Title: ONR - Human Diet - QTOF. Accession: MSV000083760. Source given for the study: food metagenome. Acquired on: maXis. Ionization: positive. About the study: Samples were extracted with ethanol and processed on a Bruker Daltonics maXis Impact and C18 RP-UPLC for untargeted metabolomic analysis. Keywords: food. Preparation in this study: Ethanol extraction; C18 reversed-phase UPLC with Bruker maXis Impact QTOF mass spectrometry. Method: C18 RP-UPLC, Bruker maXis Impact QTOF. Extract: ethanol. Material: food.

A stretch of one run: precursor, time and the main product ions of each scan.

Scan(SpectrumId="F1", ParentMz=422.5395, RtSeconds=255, mz=[131.002, 149.012, 167.021, 393.972], intensity=[1000, 254, 214, 90])

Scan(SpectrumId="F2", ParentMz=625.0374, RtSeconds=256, mz=[622.029, 623.032, 540.006, 477.989], intensity=[1000, 176, 120, 46])

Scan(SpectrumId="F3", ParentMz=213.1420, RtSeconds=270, mz=[129.048, 111.037, 145.043, 113.017, 95.007, 84.958, 195.132, 179.100, 131.029, 177.082, 213.141, 194.026, 130.049, 197.108, 127.036, 158.928, 137.056, 108.044], intensity=[1000, 696, 520, 309, 221, 220, 197, 161, 157, 131, 114, 108, 99, 79, 77, 76, 75, 70])

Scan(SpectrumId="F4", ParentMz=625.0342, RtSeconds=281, mz=[622.029, 623.031, 540.006, 477.990], intensity=[1000, 174, 117, 41])

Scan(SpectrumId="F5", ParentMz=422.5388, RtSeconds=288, mz=[131.001, 149.012, 167.021, 98.978, 82.983], intensity=[1000, 562, 288, 178, 176])

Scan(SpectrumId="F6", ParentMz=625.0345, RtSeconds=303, mz=[622.029, 623.031, 540.005, 477.990], intensity=[1000, 177, 122, 46])

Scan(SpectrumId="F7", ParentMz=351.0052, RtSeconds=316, mz=[251.095, 269.107, 333.172, 287.119, 241.112, 259.120, 247.086, 334.182, 149.134, 229.073, 277.216, 235.128, 195.137, 223.104, 349.187, 273.102, 151.110, 335.218], intensity=[1000, 987, 853, 501, 354, 290, 285, 282, 275, 261, 241, 229, 218, 209, 148, 147, 140, 140])

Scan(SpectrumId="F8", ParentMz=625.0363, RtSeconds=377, mz=[622.029, 623.031, 540.006, 477.990, 558.017], intensity=[1000, 177, 117, 46, 41])

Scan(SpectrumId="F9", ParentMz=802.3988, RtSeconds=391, mz=[337.274, 556.302, 557.303, 338.280, 538.295, 586.314, 220.037, 140.070, 152.070, 604.329, 122.061, 568.303, 188.092, 294.078, 478.290, 276.063, 368.158, 350.139], intensity=[1000, 834, 396, 286, 283, 155, 119, 117, 117, 78, 76, 76, 67, 63, 56, 50, 48, 44])

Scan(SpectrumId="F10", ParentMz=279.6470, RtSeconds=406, mz=[184.073, 124.999, 86.097, 104.107, 166.063, 136.932, 112.992, 240.098, 198.967, 162.949, 180.956, 181.025, 118.921, 154.940, 131.000, 110.976, 139.031, 95.089], intensity=[1000, 565, 339, 273, 251, 224, 207, 185, 142, 139, 137, 137, 116, 108, 95, 93, 69, 61])

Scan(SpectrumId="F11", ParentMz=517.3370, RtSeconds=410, mz=[184.073, 104.107, 502.329, 125.000, 185.077, 86.096], intensity=[1000, 166, 64, 51, 51, 42])

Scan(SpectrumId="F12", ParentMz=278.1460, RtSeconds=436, mz=[131.002, 149.012, 156.037, 98.975, 81.071, 191.023, 167.022, 95.085, 118.028, 112.991, 158.996, 227.021, 140.986, 124.990, 79.053, 110.976, 184.075, 82.982], intensity=[1000, 494, 191, 157, 143, 139, 132, 127, 95, 90, 70, 59, 55, 44, 44, 44, 43, 42])

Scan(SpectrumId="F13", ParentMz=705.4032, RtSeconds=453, mz=[705.403, 644.013, 543.356, 645.014, 184.074, 544.357, 461.214], intensity=[1000, 143, 69, 57, 43, 38, 35])

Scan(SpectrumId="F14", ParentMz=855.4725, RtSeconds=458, mz=[855.469, 283.020, 531.400, 577.518, 683.363, 269.176, 337.275], intensity=[1000, 423, 67, 58, 56, 49, 47])

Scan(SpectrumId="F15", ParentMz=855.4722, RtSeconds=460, mz=[855.468, 283.019, 337.272, 683.360, 531.403, 532.409, 575.227, 338.278, 413.214, 184.074, 693.434, 269.172, 675.445, 575.500, 597.482], intensity=[1000, 170, 122, 63, 63, 61, 56, 53, 44, 34, 33, 33, 32, 24, 24])

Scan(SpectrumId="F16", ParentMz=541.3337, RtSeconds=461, mz=[541.335, 487.279, 341.299, 123.042, 215.127], intensity=[1000, 110, 49, 42, 38])

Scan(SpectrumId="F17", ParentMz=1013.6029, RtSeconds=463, mz=[1013.602, 1011.574, 1009.569, 683.368], intensity=[1000, 65, 44, 39])

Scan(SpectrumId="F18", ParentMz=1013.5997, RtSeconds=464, mz=[1013.602, 1010.577, 1011.611], intensity=[1000, 51, 34])

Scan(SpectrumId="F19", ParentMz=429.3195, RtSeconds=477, mz=[429.317, 311.293], intensity=[1000, 177])

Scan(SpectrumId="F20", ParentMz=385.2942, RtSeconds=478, mz=[385.293, 324.327, 325.329], intensity=[1000, 201, 70])

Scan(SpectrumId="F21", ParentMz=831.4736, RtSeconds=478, mz=[831.471, 575.504, 184.074, 507.396, 576.509, 577.510, 575.240, 651.450, 226.047], intensity=[1000, 158, 144, 110, 70, 69, 59, 49, 38])

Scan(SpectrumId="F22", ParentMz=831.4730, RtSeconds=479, mz=[831.469, 575.497, 184.075, 507.400, 575.236, 313.274, 413.218, 659.358, 239.237, 576.509, 651.453, 195.141, 576.235], intensity=[1000, 176, 158, 97, 97, 68, 52, 52, 50, 49, 36, 36, 31])

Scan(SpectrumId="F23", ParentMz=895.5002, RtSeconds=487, mz=[895.503, 615.267, 577.513, 683.366], intensity=[1000, 78, 52, 48])

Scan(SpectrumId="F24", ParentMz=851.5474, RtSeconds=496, mz=[851.550, 521.307, 353.231, 283.018, 323.201, 849.539, 277.057], intensity=[1000, 70, 41, 28, 21, 20, 20])

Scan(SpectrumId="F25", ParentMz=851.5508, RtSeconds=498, mz=[851.549, 571.317, 184.075, 521.319, 849.511, 283.019], intensity=[1000, 62, 50, 44, 23, 22])

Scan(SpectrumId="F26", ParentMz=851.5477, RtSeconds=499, mz=[851.550, 571.307, 521.311, 283.019, 184.073, 572.301, 848.518, 522.319, 277.063, 849.527, 577.517], intensity=[1000, 69, 58, 54, 40, 29, 27, 24, 23, 21, 21])

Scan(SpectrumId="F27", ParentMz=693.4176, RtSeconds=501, mz=[693.418, 282.279, 521.307, 413.179, 575.505, 522.306, 155.107], intensity=[1000, 228, 147, 101, 77, 56, 47])

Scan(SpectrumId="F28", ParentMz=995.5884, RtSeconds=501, mz=[995.593, 993.584, 810.589, 200.958], intensity=[1000, 206, 50, 40])

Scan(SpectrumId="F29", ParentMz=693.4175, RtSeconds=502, mz=[693.419, 521.308, 282.276, 413.175, 575.506, 283.282, 414.182, 337.269, 499.340, 691.460, 522.320], intensity=[1000, 155, 141, 52, 51, 36, 34, 30, 30, 27, 26])

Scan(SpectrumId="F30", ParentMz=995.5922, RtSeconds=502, mz=[995.594, 993.572, 683.368, 715.345, 306.285], intensity=[1000, 257, 53, 43, 41])

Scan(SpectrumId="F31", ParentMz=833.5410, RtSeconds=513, mz=[833.539, 575.502, 577.517, 576.507, 537.297, 184.071, 578.524, 337.277, 573.487, 538.315], intensity=[1000, 371, 223, 107, 89, 86, 62, 54, 49, 46])

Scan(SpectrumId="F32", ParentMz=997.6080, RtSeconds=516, mz=[995.591, 997.604, 306.278, 993.572, 683.364, 599.506, 782.562, 379.280, 810.592, 226.953, 994.592], intensity=[1000, 988, 118, 92, 85, 69, 59, 58, 58, 51, 44])

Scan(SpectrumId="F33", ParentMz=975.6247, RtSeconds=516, mz=[337.274, 633.512, 353.267, 615.498, 279.236, 634.518, 306.280, 371.278, 338.278, 354.274, 280.234, 307.281, 908.534, 613.478, 616.497, 575.505, 95.084, 617.504], intensity=[1000, 578, 577, 463, 394, 259, 248, 200, 187, 163, 143, 113, 98, 94, 94, 89, 74, 69])

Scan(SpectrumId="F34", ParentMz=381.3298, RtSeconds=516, mz=[381.328, 129.049, 145.044, 111.038, 363.319, 365.297, 131.030, 347.289, 127.034, 364.325], intensity=[1000, 254, 175, 161, 116, 98, 61, 52, 49, 39])

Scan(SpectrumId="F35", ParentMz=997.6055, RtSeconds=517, mz=[997.609, 995.591, 993.585, 994.595, 306.279, 599.502], intensity=[1000, 808, 60, 50, 42, 36])

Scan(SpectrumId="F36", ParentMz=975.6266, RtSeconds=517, mz=[337.274, 353.269, 633.511, 615.505, 279.233, 338.278, 306.280, 371.279, 634.513, 575.506, 616.500, 261.220, 354.276, 280.235, 339.282, 355.280, 531.405, 635.510], intensity=[1000, 620, 432, 428, 364, 300, 269, 164, 129, 122, 119, 118, 91, 85, 83, 77, 71, 66])

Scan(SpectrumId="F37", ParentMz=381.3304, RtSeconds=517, mz=[381.329, 129.047, 145.043, 363.317, 111.037, 365.303, 347.286, 127.032], intensity=[1000, 164, 145, 142, 141, 57, 51, 39])

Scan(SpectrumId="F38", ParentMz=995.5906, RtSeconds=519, mz=[995.587, 993.586, 306.275, 810.611, 575.510, 684.365], intensity=[1000, 238, 43, 34, 32, 31])

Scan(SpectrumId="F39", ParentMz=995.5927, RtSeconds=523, mz=[995.588, 993.567, 715.365, 576.504, 304.263, 379.280], intensity=[1000, 85, 63, 54, 49, 48])

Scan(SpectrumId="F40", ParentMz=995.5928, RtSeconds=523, mz=[995.587, 993.574, 575.501, 306.279, 683.355], intensity=[1000, 122, 78, 47, 39])

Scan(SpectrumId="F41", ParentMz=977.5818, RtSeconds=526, mz=[977.581, 306.282, 575.500, 353.269, 282.282, 337.272, 339.288, 279.234, 633.517, 615.504, 371.278, 354.274, 681.338, 576.514, 599.503, 307.290, 227.126, 631.491], intensity=[1000, 127, 100, 68, 52, 50, 44, 41, 39, 38, 34, 33, 33, 32, 32, 30, 29, 29])

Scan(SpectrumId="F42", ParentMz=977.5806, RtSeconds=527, mz=[977.579, 306.282, 575.501, 307.284, 339.284, 576.509, 907.525, 277.218, 908.542, 282.281, 615.501, 283.282, 600.507, 337.275, 286.995, 599.493, 279.234, 782.576], intensity=[1000, 237, 192, 147, 126, 90, 72, 63, 52, 52, 51, 50, 49, 44, 43, 42, 42, 40])

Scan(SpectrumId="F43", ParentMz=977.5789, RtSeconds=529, mz=[977.579, 306.282, 575.508, 282.278, 337.272, 307.285, 353.270, 907.523, 277.221, 683.353, 576.503, 909.544, 339.294, 613.484, 304.259, 632.497, 577.523, 631.482], intensity=[1000, 215, 179, 127, 83, 73, 72, 68, 64, 60, 55, 55, 48, 45, 45, 44, 42, 42])

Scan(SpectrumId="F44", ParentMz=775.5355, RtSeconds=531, mz=[184.073, 340.286, 613.483, 306.279, 259.206, 337.274, 238.180, 614.488, 338.271, 333.239, 322.280, 320.257, 339.288, 307.281, 185.080, 241.196, 721.474, 133.102], intensity=[1000, 304, 207, 182, 148, 146, 137, 128, 108, 104, 98, 61, 60, 59, 58, 57, 51, 43])

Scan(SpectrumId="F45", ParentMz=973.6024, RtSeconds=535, mz=[973.608, 971.591, 306.278, 337.272, 575.503, 277.216, 630.486, 782.552, 367.249, 338.279, 351.262, 227.126, 286.989, 631.500], intensity=[1000, 424, 194, 148, 146, 85, 69, 66, 61, 50, 50, 49, 47, 47])

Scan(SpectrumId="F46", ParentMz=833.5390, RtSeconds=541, mz=[833.539, 575.505, 577.518, 831.522, 576.502, 573.485, 553.293, 521.314, 313.270, 161.133, 578.515, 146.979, 239.236], intensity=[1000, 165, 146, 93, 69, 53, 50, 41, 34, 30, 29, 25, 21])

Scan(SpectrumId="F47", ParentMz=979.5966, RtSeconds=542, mz=[979.597, 306.279, 575.503, 307.282, 576.505, 282.280, 782.563, 977.570, 337.277, 976.563, 304.267, 975.566, 783.584, 577.516, 599.500, 723.505, 907.546, 908.512], intensity=[1000, 647, 323, 283, 159, 146, 130, 129, 127, 93, 91, 89, 89, 86, 76, 67, 67, 65])

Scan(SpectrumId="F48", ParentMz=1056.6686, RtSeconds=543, mz=[570.510, 552.499, 571.511, 553.503, 280.263, 534.488, 262.254, 572.514, 554.503, 272.258, 298.273, 263.238], intensity=[1000, 810, 412, 271, 182, 145, 114, 111, 75, 73, 55, 52])

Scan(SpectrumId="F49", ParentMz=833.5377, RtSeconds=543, mz=[833.538, 831.516, 575.504, 577.517, 576.511, 184.072, 573.497, 574.488, 313.275, 578.521, 537.306, 521.314, 239.235, 283.020, 553.301, 777.531], intensity=[1000, 353, 264, 170, 112, 89, 77, 63, 58, 52, 47, 47, 45, 39, 36, 34])

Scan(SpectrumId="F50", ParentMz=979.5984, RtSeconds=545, mz=[979.596, 306.278, 683.359, 575.506, 699.358, 684.367, 282.282, 307.285, 782.572, 976.567, 977.578, 975.566, 599.502, 353.264, 286.991, 576.507], intensity=[1000, 46, 31, 22, 21, 16, 14, 14, 10, 8, 8, 7, 7, 6, 5, 5])

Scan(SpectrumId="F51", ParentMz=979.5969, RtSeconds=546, mz=[979.596, 683.364, 699.356, 306.281, 684.364, 700.358, 575.503, 307.284, 817.538, 337.275, 282.279, 576.507], intensity=[1000, 38, 24, 18, 13, 11, 9, 8, 7, 7, 6, 5])

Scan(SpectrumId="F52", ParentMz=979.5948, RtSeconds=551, mz=[979.595, 977.580, 306.279, 683.359, 575.500, 699.352], intensity=[1000, 628, 61, 38, 31, 28])

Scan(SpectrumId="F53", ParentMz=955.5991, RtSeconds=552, mz=[337.274, 613.483, 351.252, 614.488, 338.277, 277.217, 953.579, 775.536, 259.206, 335.257, 333.242, 776.537, 352.254, 615.491, 279.233, 353.269, 739.510, 278.221], intensity=[1000, 582, 334, 286, 265, 257, 195, 175, 114, 81, 81, 66, 59, 59, 58, 53, 44, 44])

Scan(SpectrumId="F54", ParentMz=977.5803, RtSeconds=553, mz=[977.581, 683.362, 697.340, 306.280, 575.503, 684.365, 698.345, 815.532, 699.352], intensity=[1000, 33, 28, 14, 10, 9, 8, 8, 6])

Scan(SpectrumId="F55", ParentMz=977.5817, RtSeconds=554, mz=[977.581, 683.365, 306.281, 697.344, 684.365, 575.505, 699.339, 698.342, 782.565, 599.502, 576.509, 337.273, 282.277, 615.494, 685.383, 975.514, 816.525, 613.476], intensity=[1000, 39, 37, 37, 20, 19, 18, 17, 17, 14, 10, 9, 9, 8, 7, 7, 6, 6])

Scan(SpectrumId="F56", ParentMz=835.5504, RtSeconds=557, mz=[833.539, 835.548, 575.504, 577.521, 576.502, 521.311, 573.490, 574.493], intensity=[1000, 259, 149, 124, 83, 79, 70, 50])

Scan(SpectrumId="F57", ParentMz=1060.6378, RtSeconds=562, mz=[1060.639, 810.601, 809.599, 572.536, 575.505, 736.530, 339.290, 760.485, 783.569, 808.619, 184.072, 573.520], intensity=[1000, 38, 38, 36, 33, 32, 31, 30, 30, 29, 28, 28])

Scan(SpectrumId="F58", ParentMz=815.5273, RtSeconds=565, mz=[184.074, 815.528, 635.464, 146.983, 519.292, 537.302, 812.610, 636.467, 185.078, 760.481], intensity=[1000, 423, 105, 66, 54, 51, 51, 45, 43, 40])

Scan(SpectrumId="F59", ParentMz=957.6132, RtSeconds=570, mz=[337.274, 615.499, 353.270, 279.233, 338.278, 616.502, 954.584, 953.579, 261.222, 354.273, 777.553, 335.259, 955.593, 280.236, 759.541, 633.509, 778.552, 617.506], intensity=[1000, 432, 377, 236, 221, 168, 105, 103, 102, 102, 90, 83, 77, 48, 47, 45, 42, 40])

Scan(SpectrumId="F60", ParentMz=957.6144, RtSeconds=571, mz=[337.274, 954.583, 353.268, 615.498, 953.581, 955.590, 279.232, 338.276, 616.500, 354.272, 261.221, 777.548, 335.258, 741.529, 280.234, 778.555, 423.272, 617.506], intensity=[1000, 571, 555, 509, 437, 374, 344, 222, 221, 136, 133, 123, 77, 70, 65, 62, 56, 54])
